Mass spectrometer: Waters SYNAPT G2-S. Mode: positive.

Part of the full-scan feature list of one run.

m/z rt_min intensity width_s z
468.384 14.72 3.4e2 17 -
286.306 14.72 3.2e2 8 -
291.082 14.72 3.2e2 9 -
519.130 14.73 5.0e2 18 -
837.756 14.73 4.7e2 12 -
687.554 14.73 4.2e2 58 -
776.565 14.73 2.9e2 10 -
779.131 14.75 3.9e2 10 -
430.154 14.75 3.8e2 19 -
570.447 14.75 3.3e2 12 -
838.226 14.77 4.3e2 11 -
431.079 14.77 4.0e2 27 -
788.611 14.77 3.8e2 24 -
335.335 14.77 3.6e2 11 -
729.546 14.77 3.4e2 12 -
371.059 14.77 3.2e2 7 -
842.711 14.77 3.0e2 21 -
323.343 14.77 2.8e2 8 -
818.657 14.78 5.3e2 16 -
703.521 14.78 4.4e2 10 -
111.090 14.78 3.4e2 16 -
230.135 14.78 3.1e2 14 -
190.141 14.78 3.1e2 18 -
706.605 14.81 6.0e2 28 -
365.105 14.81 4.7e2 37 -
849.764 14.81 4.3e2 9 -
393.244 14.81 4.1e2 17 -
418.235 14.81 4.0e2 13 -
354.279 14.81 3.3e2 12 -
600.463 14.81 2.8e2 11 -
702.527 14.81 2.8e2 10 -
845.675 14.83 5.5e2 8 -
356.366 14.83 4.2e2 28 -
659.470 14.83 3.1e2 11 -
373.179 14.83 3.1e2 16 -
709.589 14.83 2.8e2 12 -
316.082 14.85 5.5e2 17 -
578.650 14.85 5.5e2 21 -
846.698 14.85 3.9e2 16 -
440.169 14.85 3.6e2 13 -
